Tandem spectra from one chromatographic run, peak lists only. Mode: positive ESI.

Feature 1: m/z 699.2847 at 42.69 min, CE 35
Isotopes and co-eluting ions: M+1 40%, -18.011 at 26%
strong (>30%): 681.3239
medium (5-30%): 669.3052

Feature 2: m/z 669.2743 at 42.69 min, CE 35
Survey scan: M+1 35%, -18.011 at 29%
strong (>30%): 651.3408
medium (5-30%): 533.3821 639.3018 397.3083 633.3689 621.4258
weak (<5%): 367.2576 379.2770 515.2105 349.2618

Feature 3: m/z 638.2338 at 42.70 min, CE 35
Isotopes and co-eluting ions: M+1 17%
strong (>30%): 211.0748 459.0638 440.9906 319.1799
medium (5-30%): 423.0671 405.1871 619.3117 476.0350 393.0424 230.9711

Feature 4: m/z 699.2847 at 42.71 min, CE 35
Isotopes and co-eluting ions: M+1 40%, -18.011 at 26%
strong (>30%): 681.3736 682.4704
medium (5-30%): 669.3743

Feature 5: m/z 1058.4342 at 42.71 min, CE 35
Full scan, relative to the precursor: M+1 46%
strong (>30%): 873.7673 1036.1555 464.3751 926.0637 504.1079 600.2206

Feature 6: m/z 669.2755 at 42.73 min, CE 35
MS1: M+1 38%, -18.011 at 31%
strong (>30%): 651.3187
medium (5-30%): 533.2889 639.2532 397.2593 633.3480 621.2770 367.2522 515.2022 379.2581
weak (<5%): 545.3834

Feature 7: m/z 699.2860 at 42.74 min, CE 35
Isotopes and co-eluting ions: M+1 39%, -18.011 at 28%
strong (>30%): 681.4013 682.4175
medium (5-30%): 669.3692
weak (<5%): 670.3814

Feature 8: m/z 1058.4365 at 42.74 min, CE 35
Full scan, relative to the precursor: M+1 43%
strong (>30%): 637.3575 896.4135 627.1643
medium (5-30%): 482.1462 992.6586

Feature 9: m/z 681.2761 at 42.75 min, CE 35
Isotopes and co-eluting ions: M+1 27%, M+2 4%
strong (>30%): 663.2544 651.3857
medium (5-30%): 501.2178 611.2938 379.1876 513.3324 527.3870 645.3392 397.3547
weak (<5%): 650.7134

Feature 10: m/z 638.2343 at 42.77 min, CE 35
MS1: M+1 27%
strong (>30%): 211.0098 459.1382 319.1048 441.1456
medium (5-30%): 423.1364 405.0850 458.2117 440.4990 476.1451 249.0587

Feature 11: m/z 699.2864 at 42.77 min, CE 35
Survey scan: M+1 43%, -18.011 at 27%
strong (>30%): 681.3897 682.3624
weak (<5%): 669.4158 651.2986

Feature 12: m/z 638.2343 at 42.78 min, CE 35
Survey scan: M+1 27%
strong (>30%): 210.9665 621.3714 459.0787 212.0222 441.0648 319.1857 301.1483
medium (5-30%): 367.2038 460.1169 441.9257

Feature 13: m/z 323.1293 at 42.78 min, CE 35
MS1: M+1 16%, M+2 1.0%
strong (>30%): 160.9850 291.1160
medium (5-30%): 199.0334 137.0204 295.1129 259.1230 263.2097 308.1568 292.2205
weak (<5%): 305.2000

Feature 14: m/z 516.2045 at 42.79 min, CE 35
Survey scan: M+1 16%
strong (>30%): 387.1688 369.1675 441.3082
medium (5-30%): 209.1109 498.2860 453.1704 499.3437 284.1533 308.0581 188.9778

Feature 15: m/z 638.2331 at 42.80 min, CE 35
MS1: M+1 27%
strong (>30%): 210.9955 621.3303 212.0752 459.0348 442.1326 301.1891 367.2661 320.2103
medium (5-30%): 440.9669 460.1028

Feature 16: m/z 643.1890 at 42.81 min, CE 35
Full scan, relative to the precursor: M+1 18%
strong (>30%): 599.2708 481.2318
medium (5-30%): 395.2729 437.2919
weak (<5%): 557.3424

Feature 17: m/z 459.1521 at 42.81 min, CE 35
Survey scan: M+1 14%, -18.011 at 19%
strong (>30%): 223.0884 441.1878 301.2125 319.1012 183.1041 287.1774 208.9816 423.1934 337.1312
medium (5-30%): 450.9084

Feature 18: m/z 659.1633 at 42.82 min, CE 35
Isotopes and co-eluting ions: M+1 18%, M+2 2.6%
strong (>30%): 615.2713
medium (5-30%): 497.2341 411.1699
weak (<5%): 453.1356

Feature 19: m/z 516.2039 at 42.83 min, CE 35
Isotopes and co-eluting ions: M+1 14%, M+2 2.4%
strong (>30%): 387.2681 441.2357 369.2186
medium (5-30%): 498.1312 209.1758 453.2692 499.2101 188.9963 178.8968 203.0280

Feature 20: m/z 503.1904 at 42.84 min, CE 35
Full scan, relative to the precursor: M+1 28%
strong (>30%): 323.1570 311.1596
medium (5-30%): 341.1097 161.0513 291.2329 175.0921 485.1943
weak (<5%): 217.0634

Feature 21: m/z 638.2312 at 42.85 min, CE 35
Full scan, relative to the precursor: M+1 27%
strong (>30%): 210.9693 212.0903 459.7710 301.1741
medium (5-30%): 320.2374 621.4601 442.1182 441.3439 319.2905 458.6910

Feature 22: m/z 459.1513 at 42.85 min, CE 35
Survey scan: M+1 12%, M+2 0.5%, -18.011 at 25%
strong (>30%): 441.2332 319.1989 223.1492 423.1958 301.1346 183.0813 287.1569 209.0768
medium (5-30%): 405.1895 291.3327

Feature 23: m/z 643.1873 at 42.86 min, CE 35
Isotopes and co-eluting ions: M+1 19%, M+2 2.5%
strong (>30%): 599.2773 481.2208
medium (5-30%): 395.2784 437.2481 557.3109

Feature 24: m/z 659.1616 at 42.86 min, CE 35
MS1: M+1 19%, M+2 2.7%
strong (>30%): 615.2247 497.2433
medium (5-30%): 411.1215
weak (<5%): 453.2167 573.2726

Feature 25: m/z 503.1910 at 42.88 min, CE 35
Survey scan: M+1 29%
strong (>30%): 323.1639 311.1974
medium (5-30%): 341.0914 161.0535 291.2460 175.0828 485.1520
weak (<5%): 179.1016 217.1486

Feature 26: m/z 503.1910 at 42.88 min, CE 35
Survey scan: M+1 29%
strong (>30%): 323.1381 311.1606 324.1623
medium (5-30%): 341.0731 312.1119 342.1723 160.9442 175.1053 291.1952 485.1492

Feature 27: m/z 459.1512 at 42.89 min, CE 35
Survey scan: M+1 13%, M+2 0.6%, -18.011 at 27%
strong (>30%): 441.0781 287.1417 423.1279 319.1533 223.2012 301.1453 183.1347
medium (5-30%): 405.2166 209.1271 337.1210

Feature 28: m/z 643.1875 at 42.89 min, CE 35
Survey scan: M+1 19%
strong (>30%): 599.2334 481.2847
medium (5-30%): 395.2954 437.2788
weak (<5%): 557.3422

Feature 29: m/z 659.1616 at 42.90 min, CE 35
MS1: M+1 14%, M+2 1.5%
strong (>30%): 615.2110 497.1426
medium (5-30%): 411.2244
weak (<5%): 453.2468 573.2867

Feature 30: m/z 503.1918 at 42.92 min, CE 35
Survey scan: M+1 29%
strong (>30%): 323.2346 311.2119
medium (5-30%): 341.1540 161.0223 485.1430 291.2437 174.9637
weak (<5%): 217.0123 187.1132

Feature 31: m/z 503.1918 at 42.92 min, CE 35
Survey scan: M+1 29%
strong (>30%): 323.1449 324.1438 311.1512 312.2343
medium (5-30%): 341.0984 342.1770 161.0473 486.2306 291.1617 175.0056

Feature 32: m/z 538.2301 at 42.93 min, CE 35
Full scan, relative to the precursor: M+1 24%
strong (>30%): 503.1727 290.1597 340.9905 520.2737 311.2432 502.5725
medium (5-30%): 272.0786 529.0619 245.9482 227.2325

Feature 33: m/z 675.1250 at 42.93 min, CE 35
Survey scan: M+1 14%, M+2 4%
strong (>30%): 465.0751 427.1281 657.1923 513.1183 656.3936 446.1957 421.1000 588.2620
medium (5-30%): 447.0881 495.0560

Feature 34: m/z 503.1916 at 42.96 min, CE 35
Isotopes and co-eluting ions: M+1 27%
strong (>30%): 324.2589 323.1799 312.2346
medium (5-30%): 311.1315 342.1399 341.1084 486.3173 175.0034 161.1156 292.1400

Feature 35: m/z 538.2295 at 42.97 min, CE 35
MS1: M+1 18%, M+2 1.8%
strong (>30%): 502.9768 311.1918 520.3660
medium (5-30%): 340.9770 290.1296 185.9727 474.0272 271.7767 369.4053 246.2342

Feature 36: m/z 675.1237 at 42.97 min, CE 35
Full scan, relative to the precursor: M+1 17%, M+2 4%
strong (>30%): 656.9255 427.1353 465.1063 513.1058 447.0093 421.0118
medium (5-30%): 495.0532 464.2986 588.0565 446.1636

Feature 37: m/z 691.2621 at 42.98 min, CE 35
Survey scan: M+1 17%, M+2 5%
strong (>30%): 270.1708 672.4891 420.1954 673.1748 558.1994 674.2023
medium (5-30%): 313.3029 559.4265 682.2963 380.3030

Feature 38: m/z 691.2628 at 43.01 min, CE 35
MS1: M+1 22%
strong (>30%): 270.1596 672.6274 420.2698 313.2518 558.2436 673.5201 680.0609
medium (5-30%): 531.0822 402.3459 655.7454

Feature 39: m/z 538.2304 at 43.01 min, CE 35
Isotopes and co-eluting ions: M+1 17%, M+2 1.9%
strong (>30%): 502.9868 323.3564 341.0492
medium (5-30%): 359.0378 311.1075 227.0895 529.2394 519.7060 486.2637 290.1538

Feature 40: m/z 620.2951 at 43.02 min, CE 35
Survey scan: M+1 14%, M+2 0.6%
strong (>30%): 576.4566 487.3759 603.3713 505.3891 392.2941 602.2924
medium (5-30%): 507.3646 374.2866 558.2908 585.3912

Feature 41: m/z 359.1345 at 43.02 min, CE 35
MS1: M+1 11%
strong (>30%): 341.2154
medium (5-30%): 323.2664 273.1400 255.1608 313.2488 297.2593 314.1815 237.0687 272.2411 350.0742

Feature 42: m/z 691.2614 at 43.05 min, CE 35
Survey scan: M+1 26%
strong (>30%): 270.2529 672.4146 420.3727 558.3174 313.2997
medium (5-30%): 673.4084 660.6102 288.2079 487.2567 647.1778

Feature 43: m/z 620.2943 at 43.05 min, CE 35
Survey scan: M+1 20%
strong (>30%): 487.4089 603.2963 576.4268 392.2761 505.3211 602.3146
medium (5-30%): 507.2980 374.2328 558.4996 585.2410

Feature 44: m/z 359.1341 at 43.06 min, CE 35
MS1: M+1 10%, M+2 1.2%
strong (>30%): 341.2585 323.0692
medium (5-30%): 273.1860 237.1965 297.1049 255.1354 272.1921 313.0154 219.1554 279.1569

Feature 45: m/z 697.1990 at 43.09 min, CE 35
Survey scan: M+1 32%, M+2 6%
strong (>30%): 565.1394 271.1087 433.1178
medium (5-30%): 403.1921 566.1826

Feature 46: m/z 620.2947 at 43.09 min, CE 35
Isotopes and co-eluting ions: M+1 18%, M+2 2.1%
strong (>30%): 487.2833 576.3660 392.2171 603.3530 505.2792 602.3312
medium (5-30%): 507.2028 374.2378 558.4562 585.3455

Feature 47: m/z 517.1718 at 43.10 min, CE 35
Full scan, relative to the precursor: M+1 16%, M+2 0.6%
strong (>30%): 499.3879 473.1662 231.0466 498.2894 355.2026 387.2735
medium (5-30%): 311.2122 369.2308 452.3823 508.2060

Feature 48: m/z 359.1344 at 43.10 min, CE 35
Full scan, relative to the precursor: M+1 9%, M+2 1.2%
strong (>30%): 341.2166 340.2661 323.1592
medium (5-30%): 273.2173 297.2132 279.2825 342.2490 352.8990
weak (<5%): 218.0501 218.9548

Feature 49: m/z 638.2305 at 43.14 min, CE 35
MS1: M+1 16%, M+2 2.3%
strong (>30%): 211.0589 319.1254 441.0190
medium (5-30%): 459.2704 422.9006 458.4418 619.2755 405.2084 620.3120 393.0640

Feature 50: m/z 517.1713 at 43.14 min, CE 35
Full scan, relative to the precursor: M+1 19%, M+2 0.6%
strong (>30%): 499.3724 311.2567 231.1007 452.2303 337.1255
medium (5-30%): 355.1996 498.3121 473.2120 309.3737 388.2418

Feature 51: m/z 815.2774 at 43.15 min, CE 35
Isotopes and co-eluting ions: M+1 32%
strong (>30%): 796.5748 653.1485 295.0774 623.5325 779.2160 401.1990 587.0928 663.2906 788.0715 770.9180

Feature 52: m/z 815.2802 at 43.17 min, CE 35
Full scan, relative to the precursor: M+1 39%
strong (>30%): 653.1823 796.5065 797.4354 271.0740 623.3474 703.9673 652.5334 520.2203 323.1104
medium (5-30%): 635.1985

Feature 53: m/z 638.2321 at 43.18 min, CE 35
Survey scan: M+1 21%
strong (>30%): 211.0925 319.1647 441.0345 458.9863
medium (5-30%): 423.0071 405.0870 392.9891 410.9199 301.1058
weak (<5%): 476.0178

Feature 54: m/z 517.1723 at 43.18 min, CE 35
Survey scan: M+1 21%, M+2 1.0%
strong (>30%): 452.3276 499.3987 473.3210 311.2483 443.2357 451.6818
medium (5-30%): 231.1527 337.1985 355.1052 507.9340

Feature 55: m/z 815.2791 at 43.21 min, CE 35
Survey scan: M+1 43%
strong (>30%): 623.3031 796.6774 797.3901 325.2171 271.2237 323.1130 520.0714 653.2918 272.1885 667.0517

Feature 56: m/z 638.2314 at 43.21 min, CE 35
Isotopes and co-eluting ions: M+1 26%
strong (>30%): 210.9974 459.1549 319.0899 441.1557
medium (5-30%): 423.0992 405.1226 392.9159 458.4422 440.5392 410.9682

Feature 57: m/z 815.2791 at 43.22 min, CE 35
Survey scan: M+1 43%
strong (>30%): 323.3069 623.0845 797.5487 798.4713 311.0569 325.2422 683.4158 295.3032 800.2637 313.0681

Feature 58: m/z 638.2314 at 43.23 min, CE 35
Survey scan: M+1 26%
strong (>30%): 301.1258 211.0088
medium (5-30%): 212.0535 460.0777 442.1085 459.0253 320.1924 286.1587 441.2571 319.1142

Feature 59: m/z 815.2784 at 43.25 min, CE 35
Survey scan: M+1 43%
strong (>30%): 623.1513 653.2027 798.1197 401.2807 325.3596 797.2723
medium (5-30%): 734.4612 804.4853 605.0288 271.2439

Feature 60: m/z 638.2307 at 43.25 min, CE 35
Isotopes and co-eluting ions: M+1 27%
strong (>30%): 301.1352 211.0870 212.0780 460.1313
medium (5-30%): 459.1923 442.0959 320.2212 319.2348 462.9310 406.0826

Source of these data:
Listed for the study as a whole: Petroselinum crispum, blank sample
Acquired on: LTQ-FT (Thermo Fisher Scientific)
Run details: organism: Petroselinum crispum; tissue: root; treatment: cultivation shelf grown; cultivar: Paramount
Data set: LC-MS analysis of parsley
Accession: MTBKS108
